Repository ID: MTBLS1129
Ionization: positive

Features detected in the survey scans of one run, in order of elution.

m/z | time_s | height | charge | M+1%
215.927 | 651 | 2.3e3 | - | -
261.898 | 651 | 4.3e3 | - | -
339.069 | 651 | 2.1e3 | - | -
210.935 | 652 | 2.9e3 | - | -
115.979 | 652 | 4.3e3 | - | -
320.938 | 652 | 2.3e3 | - | -
318.898 | 652 | 7.4e3 | - | -
273.951 | 652 | 6.5e3 | - | -
157.465 | 653 | 2.6e3 | - | -
216.086 | 653 | 2.2e3 | - | -
199.976 | 653 | 3.7e3 | - | -
219.896 | 653 | 7.1e3 | - | -
202.013 | 653 | 2.1e3 | - | -
322.877 | 653 | 2.1e3 | - | -
305.903 | 654 | 2.4e3 | - | -
392.820 | 654 | 2.3e3 | - | -
279.096 | 654 | 5.6e3 | - | -
155.990 | 654 | 4.2e3 | - | -
149.477 | 654 | 2.1e3 | - | -
243.922 | 655 | 2.6e3 | - | -
215.927 | 655 | 2.3e3 | - | -
184.540 | 655 | 2.1e3 | - | -
111.970 | 655 | 1.0e4 | - | -
246.861 | 655 | 2.7e3 | - | -
175.535 | 655 | 3.0e3 | - | -
241.887 | 655 | 2.1e3 | - | -
239.969 | 656 | 2.7e3 | - | -
166.470 | 657 | 4.4e3 | - | -
252.971 | 657 | 2.8e3 | - | -
234.946 | 657 | 5.7e3 | - | -
266.882 | 657 | 2.3e3 | - | -
304.889 | 657 | 2.1e3 | - | -
277.870 | 657 | 4.1e3 | - | -
152.996 | 657 | 3.4e3 | - | -
246.864 | 657 | 3.0e3 | - | -
259.895 | 658 | 7.6e3 | - | -
157.463 | 658 | 2.8e3 | - | -
275.888 | 658 | 2.5e3 | - | -
279.092 | 658 | 5.6e3 | - | -
202.997 | 658 | 3.1e3 | - | -
136.952 | 658 | 2.3e3 | - | -
295.880 | 659 | 3.8e3 | - | -
334.870 | 659 | 5.4e3 | - | -
220.169 | 659 | 2.0e3 | - | -
336.909 | 660 | 3.8e3 | - | -
77.040 | 660 | 9.3e3 | - | -
88.022 | 660 | 9.2e3 | - | -
350.835 | 660 | 8.0e3 | - | -
100.111 | 660 | 7.1e3 | - | -
368.846 | 660 | 5.5e3 | - | -
365.842 | 660 | 4.5e3 | - | -
229.143 | 660 | 4.0e3 | - | -
187.928 | 660 | 3.6e3 | - | -
236.939 | 660 | 8.4e3 | - | -
323.878 | 660 | 4.8e3 | - | -
307.904 | 660 | 4.6e3 | - | -
304.895 | 660 | 2.4e3 | - | -
200.995 | 661 | 1.1e4 | - | -
193.928 | 661 | 2.8e3 | - | -
216.086 | 661 | 2.6e3 | - | -
239.969 | 662 | 2.2e3 | - | -
145.955 | 663 | 4.7e3 | - | -
252.968 | 663 | 2.2e3 | - | -
297.868 | 663 | 2.9e3 | - | -
272.933 | 664 | 2.8e3 | - | -
275.888 | 664 | 2.5e3 | - | -
231.904 | 665 | 2.7e3 | - | -
236.942 | 665 | 7.1e3 | - | -
261.898 | 665 | 4.2e3 | - | -
220.169 | 666 | 2.3e3 | - | -
190.969 | 666 | 2.1e3 | - | -
305.900 | 666 | 4.4e3 | - | -
185.561 | 666 | 2.0e3 | - | -
279.910 | 667 | 3.2e3 | - | -
219.899 | 667 | 4.7e3 | - | -
167.551 | 668 | 2.6e3 | - | -
169.048 | 668 | 2.0e3 | - | -
142.965 | 670 | 9.6e3 | - | -
234.946 | 670 | 4.3e3 | - | -
216.086 | 671 | 2.5e3 | - | -
257.979 | 671 | 2.6e3 | - | -
218.977 | 671 | 6.0e3 | - | -
276.899 | 672 | 5.4e3 | - | -
255.010 | 672 | 2.3e3 | - | -
241.983 | 672 | 2.2e3 | - | -
218.974 | 673 | 5.5e3 | - | -
272.933 | 673 | 2.6e3 | - | -
236.939 | 674 | 7.4e3 | - | -
355.041 | 674 | 4.0e3 | - | -
220.026 | 674 | 2.4e3 | - | -
195.960 | 675 | 4.7e3 | - | -
218.977 | 675 | 5.0e3 | - | -
219.896 | 675 | 4.5e3 | - | -
142.970 | 675 | 9.7e3 | - | -
279.910 | 676 | 3.6e3 | - | -
216.086 | 676 | 2.6e3 | - | -
297.868 | 676 | 2.4e3 | - | -
291.928 | 676 | 2.0e3 | - | -
165.044 | 676 | 3.9e3 | - | -
234.946 | 677 | 3.4e3 | - | -
257.975 | 677 | 3.2e3 | - | -
279.907 | 678 | 3.6e3 | - | -
288.920 | 678 | 2.0e3 | - | -
216.089 | 679 | 2.6e3 | - | -
239.966 | 679 | 2.2e3 | - | -
279.910 | 680 | 3.3e3 | - | -
185.559 | 680 | 2.8e3 | - | -
272.936 | 680 | 2.6e3 | - | -
102.012 | 680 | 2.5e3 | - | -
185.557 | 680 | 2.4e3 | - | -
255.006 | 680 | 2.2e3 | - | -
231.904 | 681 | 2.9e3 | - | -
279.907 | 681 | 3.3e3 | - | -
220.169 | 681 | 3.0e3 | - | -
357.078 | 681 | 2.2e3 | - | -
239.962 | 682 | 2.5e3 | - | -
234.949 | 682 | 2.8e3 | - | -
229.142 | 682 | 2.0e3 | - | -
255.010 | 683 | 2.2e3 | - | -
357.075 | 683 | 2.2e3 | - | -
297.868 | 683 | 2.2e3 | - | -
261.898 | 684 | 3.8e3 | - | -
272.933 | 684 | 2.9e3 | - | -
216.083 | 684 | 2.5e3 | - | -
279.096 | 684 | 4.3e3 | - | -
279.907 | 684 | 3.3e3 | - | -
130.015 | 685 | 2.8e3 | - | -
234.946 | 686 | 2.6e3 | - | -
257.979 | 687 | 3.8e3 | - | -
219.899 | 687 | 3.8e3 | - | -
260.925 | 688 | 3.3e3 | - | -
202.015 | 688 | 2.1e3 | - | -
255.006 | 689 | 2.3e3 | - | -
130.016 | 689 | 2.9e3 | - | -
145.001 | 690 | 2.7e3 | - | -
198.941 | 690 | 1.2e4 | - | -
88.023 | 690 | 9.6e3 | - | -
350.834 | 690 | 8.2e3 | - | -
280.100 | 690 | 6.4e3 | - | -
368.846 | 690 | 4.5e3 | - | -
192.941 | 690 | 3.7e3 | - | -
249.922 | 690 | 2.8e3 | - | -
273.951 | 690 | 1.0e4 | - | -
236.942 | 690 | 6.1e3 | - | -
216.089 | 690 | 2.8e3 | - | -
199.188 | 691 | 2.8e3 | - | -
259.895 | 691 | 2.2e3 | - | -
236.939 | 692 | 5.8e3 | - | -
257.975 | 692 | 3.9e3 | - | -
220.166 | 692 | 3.2e3 | - | -
274.965 | 692 | 2.2e3 | - | -
229.139 | 692 | 2.1e3 | - | -
261.895 | 693 | 3.3e3 | - | -
273.955 | 693 | 1.1e4 | - | -
271.916 | 693 | 8.9e3 | - | -
257.979 | 694 | 3.7e3 | - | -
273.951 | 694 | 1.1e4 | - | -
279.907 | 694 | 3.6e3 | - | -
231.904 | 695 | 3.2e3 | - | -
266.882 | 695 | 2.4e3 | - | -
241.976 | 695 | 2.8e3 | - | -
185.559 | 696 | 2.9e3 | - | -
261.895 | 696 | 3.0e3 | - | -
257.975 | 696 | 4.2e3 | - | -
219.896 | 696 | 3.5e3 | - | -
231.907 | 697 | 3.4e3 | - | -
255.010 | 697 | 2.4e3 | - | -
130.016 | 697 | 3.1e3 | - | -
185.561 | 697 | 2.8e3 | - | -
357.080 | 698 | 2.4e3 | - | -
239.969 | 699 | 2.8e3 | - | -
234.943 | 699 | 2.1e3 | - | -
216.086 | 700 | 2.6e3 | - | -
241.976 | 700 | 2.7e3 | - | -
274.965 | 701 | 2.5e3 | - | -
273.955 | 701 | 1.1e4 | - | -
257.979 | 702 | 4.4e3 | - | -
126.992 | 702 | 3.1e3 | - | -
279.910 | 702 | 3.4e3 | - | -
274.961 | 703 | 2.4e3 | - | -
219.896 | 704 | 3.6e3 | - | -
239.966 | 704 | 2.7e3 | - | -
241.976 | 705 | 2.5e3 | - | -
241.979 | 705 | 2.9e3 | - | -
101.950 | 705 | 2.2e3 | - | -
231.907 | 705 | 4.0e3 | - | -
239.969 | 706 | 2.7e3 | - | -
236.942 | 707 | 5.4e3 | - | -
273.951 | 708 | 1.1e4 | - | -
169.975 | 708 | 3.6e3 | - | -
357.080 | 708 | 2.8e3 | - | -
271.916 | 709 | 6.5e3 | - | -
241.976 | 711 | 3.0e3 | - | -
257.975 | 711 | 4.5e3 | - | -
239.966 | 711 | 2.6e3 | - | -
218.977 | 711 | 3.9e3 | - | -
273.951 | 712 | 1.1e4 | - | -
219.899 | 712 | 2.9e3 | - | -
220.166 | 712 | 3.7e3 | - | -
257.979 | 713 | 4.7e3 | - | -
219.896 | 713 | 3.2e3 | - | -
231.904 | 714 | 3.4e3 | - | -
357.075 | 714 | 2.5e3 | - | -
239.969 | 715 | 2.9e3 | - | -
236.939 | 715 | 4.9e3 | - | -
220.023 | 715 | 4.5e3 | - | -
218.974 | 716 | 3.4e3 | - | -
260.925 | 716 | 2.8e3 | - | -
219.899 | 716 | 2.7e3 | - | -
279.096 | 716 | 4.1e3 | - | -
218.977 | 716 | 3.5e3 | - | -
112.978 | 717 | 2.6e3 | - | -
239.966 | 717 | 2.5e3 | - | -
257.975 | 718 | 4.8e3 | - | -
